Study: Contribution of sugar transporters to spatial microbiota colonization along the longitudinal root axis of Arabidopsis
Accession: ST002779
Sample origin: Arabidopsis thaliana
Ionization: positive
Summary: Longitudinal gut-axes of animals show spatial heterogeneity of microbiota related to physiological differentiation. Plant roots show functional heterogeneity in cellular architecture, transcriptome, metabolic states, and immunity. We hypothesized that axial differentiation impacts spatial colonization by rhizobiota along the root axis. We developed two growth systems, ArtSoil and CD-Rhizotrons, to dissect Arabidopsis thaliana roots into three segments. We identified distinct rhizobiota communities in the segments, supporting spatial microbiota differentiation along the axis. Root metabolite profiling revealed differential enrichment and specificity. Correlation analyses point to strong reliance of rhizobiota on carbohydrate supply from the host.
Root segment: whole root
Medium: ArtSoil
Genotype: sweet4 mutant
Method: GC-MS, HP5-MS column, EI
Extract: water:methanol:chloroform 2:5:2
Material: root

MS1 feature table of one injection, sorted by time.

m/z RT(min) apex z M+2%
236.0 22.68 2.1e3 - -
179.0 22.68 2.6e3 - -
227.0 22.70 2.0e3 - -
305.1 22.75 2.2e3 - -
203.0 22.75 2.1e3 - -
361.2 22.75 1.4e4 1 20
264.0 22.75 5.6e3 - -
169.0 22.75 5.0e3 - -
243.1 22.75 4.7e3 1 -
271.1 22.75 4.2e3 1 29
450.2 22.75 2.4e3 - -
319.1 22.76 2.6e3 - -
415.1 22.87 5.9e3 1 -
205.1 22.87 4.6e3 - -
206.1 22.87 2.4e3 - -
267.0 22.88 1.0e4 1 -
327.0 22.88 7.6e3 1 -
280.1 22.88 2.7e3 - -
503.2 22.88 1.7e4 - -
369.1 22.88 1.1e4 1 25
504.1 22.88 9.3e3 - -
296.1 22.88 7.6e3 - -
401.0 22.88 6.4e3 1 -
279.1 22.88 4.1e3 - -
339.0 22.88 3.3e3 - -
475.0 22.88 2.9e3 1 -
403.0 22.88 2.8e3 - -
460.9 22.88 2.0e3 1 -
431.1 22.88 1.4e4 1 13
505.1 22.88 6.5e3 1 15
297.1 22.88 6.1e3 1 -
265.0 22.88 5.1e3 - -
324.9 22.88 4.3e3 1 -
145.0 22.88 3.0e3 - -
417.0 22.88 2.2e3 1 -
489.1 22.88 1.9e3 - -
399.0 22.89 2.4e3 - -
487.2 23.04 7.7e3 1 22
323.1 23.06 2.0e3 - -
482.4 23.14 2.5e3 1 -
297.1 23.20 9.4e3 1 -
232.1 23.21 6.7e3 1 14
145.1 23.32 7.9e3 - -
120.1 23.32 3.9e3 - -
108.0 23.32 2.3e3 - -
121.1 23.32 8.7e3 - -
111.1 23.32 3.9e3 - -
215.1 23.32 2.9e3 - -
201.1 23.32 2.6e3 - -
136.0 23.32 2.3e3 - -
199.1 23.32 2.2e3 - -
144.0 23.32 2.1e3 - -
185.1 23.32 2.0e3 - -
289.2 23.32 1.9e3 - -
472.4 23.33 1.1e4 1 14
367.3 23.33 1.0e4 1 11
95.1 23.33 9.3e3 - -
119.1 23.33 7.7e3 - -
107.1 23.33 7.5e3 - -
159.1 23.33 7.0e3 - -
105.0 23.33 6.6e3 - -
130.0 23.33 6.2e3 - -
261.2 23.33 5.4e3 1 18
91.0 23.33 5.3e3 - -
163.1 23.33 5.2e3 - -
143.0 23.33 4.9e3 - -
160.1 23.33 4.9e3 - -
93.1 23.33 4.4e3 - -
213.1 23.33 4.4e3 - -
123.1 23.33 3.8e3 - -
203.1 23.33 3.8e3 - -
157.0 23.33 3.7e3 - -
155.1 23.33 3.5e3 - -
457.4 23.33 3.1e3 1 16
259.1 23.33 2.7e3 - -
137.1 23.33 2.7e3 - -
162.0 23.33 2.5e3 - -
151.0 23.33 2.2e3 - -
81.1 23.33 7.7e3 - -
255.1 23.33 7.3e3 1 -
342.3 23.33 6.2e3 - -
109.1 23.33 6.1e3 - -
161.1 23.33 5.9e3 - -
175.1 23.33 3.7e3 - -
173.1 23.33 3.6e3 - -
146.1 23.33 3.6e3 - -
315.1 23.33 2.7e3 1 -
106.0 23.33 2.3e3 - -
158.0 23.33 2.2e3 - -
229.1 23.33 2.2e3 - -
273.2 23.33 2.1e3 - -
189.1 23.33 3.5e3 - -
233.1 23.33 2.8e3 - -
171.0 23.33 2.0e3 - -
239.1 23.34 2.1e3 - -
257.1 23.34 4.9e3 - -
258.1 23.34 4.0e3 - -
232.1 23.34 4.7e3 - -
361.1 23.34 3.4e3 - -
81.1 23.52 1.5e4 - -
139.1 23.52 8.6e3 1 -
157.1 23.52 6.7e3 - -
211.1 23.52 3.8e3 - -
134.0 23.52 3.6e3 - -
185.1 23.52 3.5e3 - -
197.1 23.52 3.5e3 - -
132.0 23.52 3.2e3 - -
82.0 23.52 3.0e3 - -
241.1 23.52 2.9e3 - -
94.0 23.52 2.7e3 - -
214.1 23.52 2.6e3 - -
240.1 23.52 2.2e3 - -
296.2 23.52 2.0e3 - -
69.1 23.52 1.7e4 - -
159.1 23.52 1.4e4 - -
119.1 23.52 1.2e4 - -
145.1 23.52 1.2e4 - -
131.0 23.52 1.2e4 - -
97.1 23.52 1.1e4 - -
95.1 23.52 1.0e4 - -
379.3 23.52 9.5e3 1 -
105.0 23.52 9.3e3 - -
351.3 23.52 8.5e3 - -
91.0 23.52 8.2e3 - -
213.1 23.52 7.9e3 - -
93.0 23.52 7.8e3 - -
109.1 23.52 7.7e3 - -
161.1 23.52 7.3e3 1 -
121.1 23.52 7.2e3 - -
67.0 23.52 7.1e3 - -
215.2 23.52 6.7e3 - -
130.0 23.52 6.7e3 - -
71.1 23.52 6.6e3 - -
143.1 23.52 6.6e3 - -
343.2 23.52 5.9e3 - -
123.1 23.52 5.1e3 - -
120.0 23.52 5.0e3 - -
199.1 23.52 4.6e3 - -
146.1 23.52 4.1e3 - -
158.0 23.52 4.0e3 - -
469.4 23.52 4.0e3 1 -
155.0 23.52 4.0e3 - -
160.1 23.52 3.9e3 - -
189.1 23.52 3.8e3 - -
137.1 23.52 3.7e3 - -
243.1 23.52 3.6e3 - -
228.1 23.52 3.6e3 - -
175.1 23.52 3.6e3 - -
344.2 23.52 3.5e3 - -
239.1 23.52 3.4e3 - -
229.1 23.52 3.2e3 - -
201.1 23.52 2.8e3 - -
106.0 23.52 2.7e3 - -
110.1 23.52 2.7e3 - -
353.3 23.52 2.5e3 - -
144.0 23.52 2.4e3 - -
108.1 23.52 2.4e3 - -
273.2 23.52 2.1e3 - -
122.0 23.52 2.0e3 - -
181.0 23.52 2.0e3 - -
174.1 23.52 2.0e3 - -
128.0 23.52 2.0e3 - -
330.1 23.52 1.9e3 - -
355.3 23.52 1.1e4 1 -
107.1 23.52 1.0e4 - -
173.1 23.52 6.2e3 - -
271.2 23.52 5.5e3 1 -
354.3 23.52 5.3e3 - -
372.3 23.52 4.0e3 1 15
352.3 23.52 3.9e3 - -
171.1 23.52 3.7e3 - -
187.1 23.52 3.4e3 - -
227.1 23.52 3.1e3 - -
295.2 23.52 2.4e3 - -
309.2 23.52 1.9e3 - -
345.2 23.52 1.9e3 - -
216.1 23.52 1.9e3 - -
92.0 23.52 1.9e3 - -
284.1 23.52 1.9e3 - -
254.1 23.53 5.7e3 - -
183.1 23.53 2.3e3 - -
179.0 23.53 2.2e3 - -
315.0 23.61 2.6e3 - -
243.1 23.67 6.1e3 - -
218.1 23.67 1.0e4 - -
306.1 23.67 2.2e3 - -
450.2 23.68 1.5e4 1 29
361.2 23.68 1.5e4 1 18
321.1 23.68 1.5e4 1 12
232.1 23.68 9.0e3 - -
169.0 23.68 6.8e3 - -
271.1 23.68 6.1e3 1 24
205.1 23.68 4.8e3 - -
320.1 23.68 3.2e3 - -
319.1 23.68 2.8e3 - -
233.0 23.68 2.6e3 - -
306.0 23.68 2.3e3 - -
305.1 23.68 3.8e3 - -
231.0 23.68 2.6e3 - -
262.1 23.68 2.5e3 - -
229.0 23.68 2.5e3 - -
245.0 23.68 2.4e3 - -
279.0 23.70 3.1e3 - -
431.1 23.70 9.5e3 1 16
295.1 23.71 1.7e4 1 25
341.0 23.71 1.4e4 1 -
369.1 23.71 8.4e3 - -
505.1 23.71 4.9e3 1 19
399.0 23.71 2.1e3 1 -
503.2 23.71 1.2e4 1 -
267.0 23.71 8.5e3 1 -
504.1 23.71 5.7e3 - -
415.1 23.71 5.1e3 - -
401.0 23.71 4.4e3 - -
343.0 23.71 4.3e3 1 -
371.1 23.71 2.7e3 - -
416.0 23.71 2.5e3 - -
339.0 23.71 2.2e3 - -
265.0 23.71 4.2e3 - -
325.0 23.71 3.4e3 1 -
206.1 23.71 2.9e3 - -
403.0 23.71 2.1e3 1 -
402.0 23.71 2.1e3 - -
370.1 23.72 3.3e3 - -
483.4 23.75 2.6e3 1 15
291.1 23.92 2.2e3 - -
229.2 23.92 1.0e4 1 -
368.3 23.92 7.6e3 1 28
115.0 23.92 7.6e3 - -
172.1 23.92 6.3e3 - -
116.1 23.92 5.2e3 - -
92.1 23.92 5.1e3 - -
183.1 23.92 4.6e3 - -
345.2 23.92 3.6e3 - -
239.1 23.92 3.3e3 - -
339.3 23.92 3.2e3 - -
248.2 23.92 3.1e3 - -
167.1 23.92 3.1e3 - -
250.1 23.92 2.8e3 - -
152.0 23.92 2.1e3 - -
184.0 23.92 2.0e3 - -
117.0 23.92 1.6e4 - -
157.1 23.92 1.5e4 - -
67.1 23.92 1.5e4 - -
355.3 23.92 1.5e4 - -
201.1 23.92 1.3e4 - -
171.1 23.92 1.3e4 - -
108.1 23.92 1.2e4 - -
162.1 23.92 1.1e4 - -
132.1 23.92 1.1e4 - -
259.2 23.92 1.1e4 1 -
144.1 23.92 1.1e4 - -
158.1 23.92 1.1e4 - -
106.1 23.92 1.1e4 - -
214.2 23.92 1.0e4 - -
125.1 23.92 1.0e4 - -
122.1 23.92 1.0e4 - -
174.1 23.92 1.0e4 - -
187.1 23.92 9.6e3 - -
245.2 23.92 9.3e3 - -
227.1 23.92 8.3e3 - -
273.2 23.92 8.1e3 - -
197.1 23.92 7.7e3 - -
228.2 23.92 7.6e3 - -
231.2 23.92 7.6e3 - -
283.1 23.92 7.4e3 - -
195.1 23.92 5.8e3 - -
196.1 23.92 5.8e3 - -
181.1 23.92 5.7e3 - -
156.1 23.92 5.6e3 - -
367.3 23.92 5.5e3 - -
101.0 23.92 4.7e3 - -
301.2 23.92 4.7e3 - -
178.1 23.92 4.6e3 - -
289.3 23.92 3.8e3 - -
80.1 23.92 3.7e3 - -
211.1 23.92 3.6e3 - -
353.3 23.92 3.5e3 - -
328.1 23.92 3.3e3 - -
153.1 23.92 3.1e3 - -
168.1 23.92 3.1e3 - -
246.2 23.92 2.7e3 - -
222.1 23.92 2.6e3 - -
297.1 23.92 2.2e3 - -
285.1 23.92 2.1e3 - -
155.1 23.93 1.8e4 - -
175.1 23.93 1.8e4 1 -
177.1 23.93 1.7e4 - -
215.2 23.93 1.7e4 - -
189.1 23.93 1.5e4 1 -
329.3 23.93 1.5e4 1 -
303.3 23.93 1.3e4 1 -
199.1 23.93 1.3e4 - -
134.1 23.93 1.3e4 - -
185.1 23.93 1.2e4 - -
261.2 23.93 1.1e4 1 14
247.2 23.93 1.1e4 - -
354.3 23.93 9.8e3 - -
99.1 23.93 9.5e3 - -
96.1 23.93 9.3e3 - -
274.2 23.93 8.6e3 - -
221.1 23.93 8.3e3 - -
302.3 23.93 8.1e3 - -
287.2 23.93 7.9e3 - -
169.1 23.93 7.7e3 - -
136.1 23.93 7.6e3 - -
94.1 23.93 7.2e3 - -
233.2 23.93 7.0e3 - -
241.1 23.93 7.0e3 - -
235.2 23.93 6.9e3 - -
205.1 23.93 6.9e3 - -
288.3 23.93 6.8e3 - -
219.1 23.93 6.8e3 - -
118.0 23.93 6.6e3 - -
193.1 23.93 6.6e3 - -
139.1 23.93 5.9e3 - -
395.4 23.93 5.9e3 - -
216.1 23.93 4.8e3 - -
254.0 23.93 4.4e3 - -
484.4 23.93 4.1e3 - -
182.1 23.93 4.1e3 - -
186.1 23.93 4.0e3 - -
124.1 23.93 3.9e3 - -
249.1 23.93 3.6e3 - -
70.1 23.93 3.5e3 - -
188.1 23.93 3.4e3 - -
84.1 23.93 3.4e3 - -
104.0 23.93 3.3e3 - -
202.1 23.93 3.3e3 - -
194.0 23.93 3.0e3 - -
315.1 23.93 2.9e3 - -
485.4 23.93 2.8e3 - -
198.1 23.93 2.8e3 - -
242.2 23.93 2.7e3 - -
61.0 23.93 2.6e3 - -
284.1 23.93 2.6e3 - -
170.1 23.93 2.5e3 - -
180.0 23.93 2.3e3 - -
154.0 23.93 2.1e3 - -
220.1 23.93 1.9e3 - -
137.1 23.93 1.3e4 1 -
110.1 23.93 7.0e3 - -
179.1 23.93 6.4e3 - -
200.1 23.93 6.0e3 - -
141.1 23.93 5.8e3 - -
234.2 23.93 5.8e3 - -
142.1 23.93 4.3e3 - -
269.1 23.93 4.1e3 1 -
89.0 23.93 3.5e3 - -
243.1 23.93 3.3e3 - -
68.1 23.93 3.2e3 - -
236.1 23.93 2.1e3 - -
251.0 23.93 1.9e3 - -
342.1 23.93 4.0e3 - -
215.1 24.01 2.8e3 - -
222.0 24.37 2.3e3 - -
295.1 24.38 3.1e3 - -
221.1 24.39 8.0e3 - -
575.2 24.56 2.1e3 - -
145.0 24.67 2.8e3 - -
296.0 24.67 3.8e3 - -
430.1 24.67 8.8e3 - -
504.1 24.67 4.1e3 - -
297.1 24.67 3.4e3 1 -
282.0 24.68 1.1e4 - -
503.2 24.68 7.5e3 - -
283.0 24.68 7.0e3 - -
305.1 24.68 3.4e3 - -
267.0 24.68 6.8e3 1 -
369.1 24.68 5.9e3 - -
206.1 24.68 4.8e3 - -
401.0 24.68 3.9e3 1 -
257.0 24.68 3.4e3 - -
155.0 24.68 3.1e3 - -
505.1 24.68 2.7e3 1 19
370.1 24.68 2.5e3 - -
279.0 24.68 2.5e3 - -
324.9 24.68 2.4e3 - -
291.1 24.68 2.1e3 - -
169.0 24.68 1.2e4 1 15
103.0 24.68 1.2e4 1 -
295.1 24.68 1.2e4 - -
205.1 24.68 1.1e4 - -
341.0 24.68 1.1e4 1 -
431.1 24.68 6.4e3 1 -
117.0 24.68 5.0e3 - -
415.0 24.68 4.2e3 1 -
157.0 24.68 4.1e3 - -
130.0 24.68 3.4e3 - -
245.1 24.68 3.4e3 - -
203.0 24.68 3.1e3 - -
215.0 24.68 2.2e3 - -
450.2 24.68 2.2e3 - -
129.0 24.69 1.5e4 - -
243.1 24.69 1.1e4 1 -
230.1 24.69 4.4e3 - -
229.0 24.69 3.8e3 - -
231.1 24.69 3.7e3 - -
339.0 24.69 2.0e3 - -
317.1 24.69 1.9e3 - -
